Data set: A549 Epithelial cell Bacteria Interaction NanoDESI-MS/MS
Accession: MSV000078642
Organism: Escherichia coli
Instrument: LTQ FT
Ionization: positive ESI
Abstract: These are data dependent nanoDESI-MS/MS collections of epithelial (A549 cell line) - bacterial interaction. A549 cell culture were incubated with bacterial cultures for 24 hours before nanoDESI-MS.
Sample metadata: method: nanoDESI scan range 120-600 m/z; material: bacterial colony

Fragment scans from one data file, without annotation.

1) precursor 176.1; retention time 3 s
160.0:4 158.9:11 157.9:90 156.9:100 147.9:5 146.9:4 134.7:6 133.9:6 130.8:4 129.9:34 115.8:39 114.0:4 62.6:13 59.7:51

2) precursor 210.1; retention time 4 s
193.0:20 191.9:52 190.9:36 183.0:21 180.9:55 174.0:19 168.0:12 165.9:18 146.8:39 124.8:31 83.9:14 82.7:73 80.7:100 62.8:16

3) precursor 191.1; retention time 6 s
174.8:12 173.9:62 172.9:100 171.9:13 164.0:8 163.0:13 161.9:18 155.9:5 150.0:4 149.0:10 146.9:8 131.0:5 85.9:4 62.8:8

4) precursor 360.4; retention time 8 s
343.0:56 342.0:96 341.1:43 340.4:16 323.1:27 315.0:16 302.9:100 302.0:73 301.0:58 291.9:73 244.9:41 210.0:23 190.9:53 162.0:27

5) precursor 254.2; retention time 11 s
238.1:3 237.0:91 236.0:4 235.0:2 220.0:6 219.0:1 212.0:7 210.0:1 209.0:1 196.8:13 196.0:4 195.0:95 194.0:100 80.7:1

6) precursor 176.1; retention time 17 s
160.0:3 158.9:13 157.9:91 156.9:100 149.0:4 148.0:4 146.9:3 134.8:10 133.8:4 130.9:3 129.9:30 115.8:40 62.7:10 59.7:50

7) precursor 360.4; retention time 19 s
343.1:41 342.0:98 341.0:30 324.0:23 323.0:21 303.0:100 301.9:93 300.9:36 291.9:82 244.9:39 242.0:18 210.0:21 190.9:39 161.9:26

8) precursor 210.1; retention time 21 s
192.9:19 191.9:61 190.9:30 183.0:24 182.0:14 180.9:47 173.9:14 165.9:19 146.8:30 124.9:27 83.9:13 82.7:72 80.7:100 62.7:14

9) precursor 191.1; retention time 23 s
174.8:12 173.9:55 172.9:100 171.9:14 163.0:12 162.0:19 155.9:6 148.8:8 148.0:7 147.0:9 135.0:5 121.0:5 85.9:14 62.8:7

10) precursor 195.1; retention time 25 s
177.9:1 176.9:3 175.9:2 168.0:10 167.0:100 166.0:9 152.8:4 124.9:14 97.8:7 96.8:1 69.8:4

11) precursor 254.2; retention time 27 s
237.0:100 236.0:12 235.0:9 225.1:3 220.0:6 219.1:12 216.9:2 212.0:7 210.1:3 196.7:35 195.0:84 194.0:88 138.9:2 136.9:3

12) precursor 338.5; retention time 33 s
321.2:100 320.1:20 319.1:10 303.2:57 280.8:11 279.9:18 278.9:8 270.9:6 269.9:5 226.2:7 224.9:6 212.1:6 209.9:24 162.0:8

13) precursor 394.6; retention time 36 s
377.0:52 376.0:58 358.9:33 358.0:27 353.8:21 351.9:66 337.0:100 336.0:76 335.0:27 334.0:28 326.9:48 278.8:52 262.9:22 226.0:21

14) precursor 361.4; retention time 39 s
344.0:25 343.0:70 342.0:75 321.9:15 304.0:18 302.9:100 302.0:30 300.9:28 292.8:15 246.0:15 244.9:97 243.0:16 215.0:14 209.9:33

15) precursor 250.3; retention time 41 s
234.0:34 233.0:25 231.9:26 231.0:17 223.0:54 221.9:39 221.0:30 205.9:16 204.0:33 193.9:62 191.9:47 190.9:96 181.9:100 165.9:27

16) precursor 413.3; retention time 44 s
396.1:11 395.1:27 394.1:17 376.9:15 376.1:11 356.0:22 355.0:30 354.0:22 353.1:14 344.9:10 302.1:9 301.1:100 296.9:8 295.9:12

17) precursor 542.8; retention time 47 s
525.2:54 524.2:43 523.3:58 507.0:34 506.0:59 485.1:68 484.1:100 483.2:90 482.1:37 449.1:30 426.9:45 426.0:76 425.0:51 424.1:64

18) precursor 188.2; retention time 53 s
172.0:2 171.0:100 170.0:11 159.9:1 130.9:7 116.9:11 113.9:5 99.9:5 71.8:4

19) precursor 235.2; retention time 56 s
218.0:6 217.0:21 208.0:5 207.0:43 191.0:8 189.9:14 176.9:18 175.9:100 173.9:4 166.9:5 165.9:70 162.0:35 137.9:9 109.9:27

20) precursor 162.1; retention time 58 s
146.9:15 146.0:20 145.0:64 143.9:69 142.9:19 135.0:100 134.0:42 133.0:60 121.0:28 119.9:16 118.9:15 117.9:22 104.9:17 94.9:20

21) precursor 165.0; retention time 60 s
150.0:10 149.0:23 147.9:14 146.9:100 136.9:80 135.9:30 134.9:23 122.8:25 122.0:12 120.9:36 119.8:53 118.8:55 108.9:13 80.9:17

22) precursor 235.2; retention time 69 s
218.0:9 217.0:26 208.0:7 207.0:63 191.0:10 189.9:19 176.9:7 175.9:39 166.9:7 165.9:100 162.0:52 137.9:14 109.9:38 69.8:6

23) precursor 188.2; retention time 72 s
172.1:3 171.0:100 170.0:11 159.9:2 158.9:1 130.9:7 116.9:12 113.9:5 99.9:5 71.8:4

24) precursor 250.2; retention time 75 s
234.1:4 232.9:18 231.9:22 231.0:15 222.9:7 221.9:48 221.1:23 213.9:7 206.1:6 203.9:49 193.9:55 191.9:17 190.9:52 181.9:100

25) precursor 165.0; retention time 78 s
149.0:17 148.0:10 146.9:100 137.0:82 135.9:28 134.8:21 122.9:23 121.9:14 120.8:31 119.8:49 118.9:30 108.9:12 96.9:11 80.9:10

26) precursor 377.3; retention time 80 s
360.1:31 359.1:26 358.0:25 340.9:15 337.8:12 335.9:19 334.1:16 333.1:30 332.1:100 320.0:10 318.8:18 318.0:13 246.8:10 244.8:33

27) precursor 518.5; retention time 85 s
501.1:11 500.0:20 499.0:12 482.0:11 472.2:10 461.1:13 460.1:24 459.0:16 420.2:19 419.2:100 402.1:20 401.1:34 400.0:9 373.2:15

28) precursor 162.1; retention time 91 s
162.0:11 147.0:11 145.9:15 145.0:49 143.9:43 142.9:13 134.9:100 134.0:32 133.0:42 120.9:16 119.0:13 118.0:24 104.9:11 94.9:16

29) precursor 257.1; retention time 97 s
240.1:8 238.9:51 237.9:21 228.9:5 227.9:7 220.9:5 219.9:6 213.1:6 200.0:7 198.8:100 196.8:36 196.0:11 157.9:10 80.7:13

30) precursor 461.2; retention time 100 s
444.0:42 443.1:93 442.0:81 424.9:31 424.0:32 420.7:23 404.0:27 402.9:57 401.9:100 401.0:23 400.0:25 348.1:67 344.0:29 175.9:23

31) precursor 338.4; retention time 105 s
321.2:100 320.0:49 319.0:42 303.1:58 302.0:18 301.0:8 280.8:20 280.0:27 278.9:12 269.9:8 225.0:10 210.0:17 209.0:22 161.9:10

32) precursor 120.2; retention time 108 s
104.9:3 103.8:6 102.9:50 101.8:34 101.0:12 93.9:12 92.8:100 91.9:9 90.8:25 78.9:6 73.9:2 59.9:5 58.9:12 57.9:3

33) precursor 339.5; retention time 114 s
322.2:32 321.2:100 320.2:20 304.3:9 303.1:56 296.1:7 282.1:8 281.0:9 240.2:8 226.0:9 223.0:7 210.0:17 186.9:8 170.0:10

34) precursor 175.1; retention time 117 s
158.9:7 157.9:66 156.9:100 155.9:6 148.0:3 146.9:9 145.9:7 132.9:4 131.0:3 129.9:30 115.9:31 113.9:4 111.8:3 59.8:40

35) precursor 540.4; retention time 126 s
523.2:29 522.1:61 483.2:22 481.1:14 424.1:21 423.1:65 421.1:12 401.1:16 379.2:13 374.2:21 373.2:100 372.2:81 327.1:61 310.1:11

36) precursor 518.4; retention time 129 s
501.2:6 500.2:10 499.2:8 481.0:4 472.2:5 461.1:4 460.2:9 459.1:7 420.2:20 419.2:100 402.1:11 401.1:24 400.1:4 373.2:15

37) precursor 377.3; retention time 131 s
360.1:26 359.1:18 358.0:14 340.9:8 335.2:7 334.1:18 333.1:34 332.1:100 331.1:8 319.9:7 318.0:8 246.9:8 244.8:20 191.0:7

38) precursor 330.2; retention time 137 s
313.1:17 312.1:36 311.0:19 302.1:9 300.9:11 289.1:14 288.1:13 273.0:14 271.9:22 271.0:11 270.1:9 210.0:11 175.9:100 164.8:28

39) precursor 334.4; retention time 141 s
318.1:17 317.1:100 316.0:64 315.0:87 298.0:17 290.0:19 287.1:24 273.0:25 221.8:50 220.8:34 218.9:37 216.8:23 203.9:38 164.8:28

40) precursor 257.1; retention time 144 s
240.1:10 239.0:42 237.9:15 229.0:4 228.0:4 220.0:4 214.1:5 213.1:5 200.0:10 198.8:100 196.9:38 196.0:15 160.0:5 80.7:9

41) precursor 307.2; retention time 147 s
290.0:15 288.9:41 288.0:21 263.0:10 248.9:8 215.9:16 212.9:7 191.9:8 190.9:78 184.0:9 183.0:100 182.0:54 175.9:12 124.9:7

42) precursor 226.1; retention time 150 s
210.0:10 209.0:100 208.0:15 207.0:25 199.0:5 198.0:6 197.0:13 183.0:7 182.0:9 170.0:6 168.9:5 164.8:29 158.9:10 98.8:5

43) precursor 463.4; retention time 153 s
446.1:41 445.1:100 444.0:39 406.0:25 405.1:38 404.1:53 351.2:34 350.1:20 349.2:90 348.1:41 347.0:19 337.2:29 321.1:43 175.9:28

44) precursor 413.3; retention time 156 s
396.1:29 395.1:59 394.1:38 376.9:29 376.0:22 366.9:15 356.0:35 355.0:54 354.1:38 353.1:27 344.9:14 301.1:100 296.9:15 296.0:20

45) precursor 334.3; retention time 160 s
317.0:100 316.0:54 315.0:78 298.0:18 291.1:17 287.1:21 274.9:16 273.0:18 221.8:47 220.8:20 218.9:29 216.8:17 203.9:41 164.8:18

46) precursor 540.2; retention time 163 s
523.2:28 522.2:71 504.0:24 502.8:30 483.1:37 482.1:27 481.0:43 425.0:26 424.1:33 423.1:100 421.1:25 373.2:99 372.2:77 327.1:60

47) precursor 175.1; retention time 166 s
158.9:4 158.0:64 157.0:100 156.0:3 147.0:3 145.9:3 134.8:3 133.9:3 132.8:7 129.9:27 115.9:31 113.9:4 111.9:3 59.8:35

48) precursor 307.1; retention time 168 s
290.0:20 288.9:46 288.1:23 278.0:8 263.1:12 248.9:10 215.9:21 212.9:9 191.9:12 190.9:83 184.0:12 183.0:100 182.0:54 175.9:12

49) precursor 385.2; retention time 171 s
368.0:17 367.0:37 365.9:30 349.0:12 345.9:10 328.0:10 326.9:41 325.9:39 324.1:18 287.0:17 269.0:20 268.0:100 210.0:70 175.9:26

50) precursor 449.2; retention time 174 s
431.1:79 430.0:38 412.9:60 412.0:37 391.9:52 391.0:85 390.0:100 388.0:32 387.3:26 380.9:34 332.0:32 331.0:28 330.0:41 318.0:38

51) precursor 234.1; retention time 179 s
218.0:5 217.0:25 215.9:5 207.0:50 191.0:7 190.0:16 188.9:3 175.9:100 173.9:5 165.9:77 162.0:41 137.9:11 109.9:31 69.8:6

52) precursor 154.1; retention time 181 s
136.9:35 135.9:33 134.8:27 126.9:16 125.9:100 124.9:65 112.8:30 111.8:32 110.9:7 110.0:9 109.0:9 96.9:16 69.8:71 56.8:11

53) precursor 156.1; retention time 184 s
138.9:4 137.9:8 136.8:4 129.8:4 128.9:5 126.9:5 112.9:10 111.8:57 110.9:5 109.9:100 96.8:4 94.8:3 84.8:3 73.9:11

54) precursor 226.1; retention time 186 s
210.0:10 209.0:100 208.0:16 207.0:31 199.0:5 197.0:11 182.9:6 182.0:7 180.9:5 179.0:6 164.8:44 158.9:10 98.7:11 96.7:7

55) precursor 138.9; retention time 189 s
120.9:2 113.9:1 111.0:1 109.9:3 97.8:1 95.8:24 80.7:100 73.8:38

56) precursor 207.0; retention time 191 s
189.9:15 188.9:21 187.9:43 187.0:3 179.0:5 178.0:2 177.0:2 176.0:2 169.9:8 163.0:2 162.0:10 148.0:1 146.8:4 80.7:100

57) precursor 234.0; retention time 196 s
218.0:6 217.0:28 215.9:6 207.0:64 191.0:8 189.9:19 188.9:3 175.9:100 173.9:6 165.9:97 162.0:52 137.9:15 109.9:40 69.8:6

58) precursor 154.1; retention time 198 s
136.9:34 135.8:33 134.8:34 127.0:16 125.9:100 125.0:69 112.8:28 111.8:35 111.0:10 110.0:10 109.0:8 96.9:15 69.8:79 56.7:11

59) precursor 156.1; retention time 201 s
138.9:3 137.9:6 136.8:3 129.8:4 128.9:3 126.9:4 112.8:8 111.8:52 110.9:4 109.9:100 96.7:3 94.9:3 84.8:3 73.9:10

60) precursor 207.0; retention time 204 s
189.9:19 188.9:27 187.9:44 186.9:2 180.0:2 179.0:5 178.0:3 177.0:2 175.9:2 169.9:9 161.9:11 146.8:4 110.0:2 80.7:100

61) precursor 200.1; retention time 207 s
182.9:52 181.9:38 180.9:16 171.9:24 155.9:11 154.8:13 153.9:20 139.9:12 117.8:10 86.8:8 85.8:11 82.7:65 80.7:100 62.7:27

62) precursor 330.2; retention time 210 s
313.0:6 312.0:10 310.9:10 293.0:5 288.9:7 273.0:7 271.9:18 270.9:15 268.9:5 210.9:8 210.0:6 176.9:5 176.0:100 164.9:10

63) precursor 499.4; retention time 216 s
482.1:26 481.1:87 480.1:38 463.0:45 442.0:31 441.0:90 440.1:72 439.0:39 438.1:18 384.0:24 382.9:72 382.1:69 381.0:76 259.0:100

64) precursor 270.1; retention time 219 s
253.0:82 252.0:35 250.9:62 241.0:12 232.8:17 226.1:14 223.0:10 211.9:25 210.9:100 209.9:50 208.8:23 200.7:37 150.9:16 80.7:42

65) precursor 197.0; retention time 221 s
180.0:3 178.9:25 177.9:2 173.9:2 169.0:9 168.0:32 167.0:4 153.9:4 151.9:2 126.0:3 124.9:2 97.9:1 82.8:2 80.7:100

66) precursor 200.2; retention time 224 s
182.9:75 181.9:73 180.9:16 171.9:27 164.7:18 158.9:13 155.9:18 154.8:25 153.8:28 140.0:17 117.8:19 82.7:100 80.7:88 62.7:46

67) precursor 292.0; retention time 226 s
274.9:13 274.0:12 272.9:27 254.9:6 250.7:17 248.1:6 244.8:15 232.9:13 190.9:17 177.0:8 175.9:100 174.8:6 174.0:11 161.9:6

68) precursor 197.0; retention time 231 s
179.9:3 178.9:32 177.9:3 169.0:13 168.0:47 167.0:6 153.9:5 152.1:2 125.9:4 125.0:3 98.9:2 97.9:2 82.7:2 80.7:100

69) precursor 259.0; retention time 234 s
242.0:5 241.0:26 240.0:38 231.1:4 222.8:26 222.0:19 216.9:8 214.1:8 200.7:56 199.9:100 198.8:69 129.0:8 82.8:6 80.7:16

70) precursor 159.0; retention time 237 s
142.0:10 140.8:41 139.8:12 132.0:7 131.0:11 130.0:10 117.7:43 116.8:9 115.9:9 115.0:6 113.9:12 111.9:25 90.7:100 63.8:6

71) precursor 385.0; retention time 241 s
368.0:27 366.9:79 366.0:56 348.9:37 326.9:100 325.9:48 325.0:20 324.1:28 316.9:19 287.1:25 268.9:19 268.0:26 210.0:58 175.9:27

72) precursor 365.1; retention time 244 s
348.1:21 346.9:62 345.9:51 329.0:26 324.8:24 306.9:100 306.0:41 305.0:27 303.9:17 295.9:27 248.9:29 211.0:19 191.0:22 175.9:32

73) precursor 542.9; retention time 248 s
525.1:39 524.2:45 506.9:39 505.9:57 485.0:78 484.0:100 483.1:39 482.0:30 474.9:39 473.9:56 426.9:51 426.0:77 424.9:51 424.0:44

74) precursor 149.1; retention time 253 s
132.9:3 132.0:4 130.9:51 129.9:11 122.0:1 120.9:12 119.9:2 107.0:1 80.7:100

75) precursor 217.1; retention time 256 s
205.8:15 198.9:53 197.9:27 188.9:15 187.9:25 170.8:19 169.9:17 152.9:20 148.8:23 101.8:12 98.7:15 90.8:15 84.7:40 80.7:100

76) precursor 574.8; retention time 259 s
558.4:34 557.3:27 555.9:34 538.9:27 538.0:49 517.0:45 516.0:100 514.0:35 462.2:54 459.0:35 458.0:69 457.0:27 456.1:25 455.5:27

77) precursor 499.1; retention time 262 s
481.1:57 463.0:34 462.0:19 442.0:22 441.0:78 440.0:100 439.0:34 438.0:28 383.9:23 382.9:62 382.1:79 381.0:62 380.0:26 259.0:67

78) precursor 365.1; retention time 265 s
348.0:14 346.9:33 346.0:27 328.9:18 324.7:22 306.9:100 306.0:31 305.0:20 295.9:18 248.9:36 210.9:22 210.0:16 190.9:26 175.9:30

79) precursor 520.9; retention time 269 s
503.1:67 485.0:12 484.0:28 463.1:35 462.0:100 461.0:15 460.1:25 405.0:21 403.9:52 403.0:19 401.9:46 392.1:23 385.8:11 259.1:14

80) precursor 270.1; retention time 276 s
253.0:100 251.9:33 250.9:52 241.1:11 232.9:16 226.0:11 222.9:14 211.9:21 210.9:100 210.0:64 208.8:29 200.7:47 151.0:11 80.7:40

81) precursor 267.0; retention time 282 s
250.0:9 249.0:36 247.9:36 245.8:10 237.9:11 229.9:9 228.0:7 220.1:8 208.8:55 207.9:6 206.8:31 203.0:5 198.7:100 136.8:7

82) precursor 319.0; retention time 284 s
302.0:26 301.1:100 300.0:48 275.0:15 274.0:33 273.1:16 261.9:29 260.8:45 222.9:12 205.0:9 200.0:34 191.9:22 188.0:9 164.8:62

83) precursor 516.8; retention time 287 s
499.2:51 498.2:83 497.3:41 480.8:52 479.9:70 459.0:73 458.0:100 457.1:26 456.1:38 401.0:50 400.0:90 399.0:41 398.0:51 363.0:27

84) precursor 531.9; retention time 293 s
515.1:27 514.1:69 513.1:100 512.3:40 496.0:54 494.9:87 492.9:37 474.9:26 474.0:70 473.0:89 472.3:45 470.9:40 415.0:49 412.8:24

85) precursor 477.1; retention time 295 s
459.0:60 458.0:51 440.9:26 440.0:25 438.8:14 418.9:100 418.0:69 416.9:34 416.0:24 378.1:56 360.8:44 360.0:41 358.9:24 237.0:42

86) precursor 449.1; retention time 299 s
431.1:56 412.9:67 412.0:38 402.9:36 391.9:40 391.0:92 390.0:100 388.0:37 380.8:97 379.9:51 337.2:39 332.8:42 330.9:37 330.0:45

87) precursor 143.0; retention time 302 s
125.9:6 124.8:100 123.9:3 119.8:8 115.9:1 115.0:7 101.8:14 100.9:2 100.0:2 98.0:1 96.8:8 83.9:2 82.7:16 68.9:1

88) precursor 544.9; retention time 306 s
527.2:52 526.2:41 525.4:44 508.9:47 507.9:78 498.9:49 498.1:46 487.0:68 486.0:75 476.9:85 475.9:100 428.9:60 428.0:51 426.9:42

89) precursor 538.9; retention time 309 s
521.1:97 520.2:60 519.5:37 503.0:100 502.0:76 492.7:36 481.3:63 480.7:39 480.0:67 422.9:81 421.9:56 421.0:41 360.3:50 200.8:35

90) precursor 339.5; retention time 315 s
322.2:25 321.2:100 304.3:13 303.3:53 282.2:5 268.2:5 254.2:6 240.1:6 226.1:6 212.1:6 198.1:5 184.1:5 170.0:4 149.0:4

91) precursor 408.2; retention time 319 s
390.1:50 389.0:46 379.0:31 366.8:32 362.2:48 351.0:54 349.9:63 349.0:58 340.9:55 339.9:71 339.0:29 291.9:47 210.0:100 175.9:52
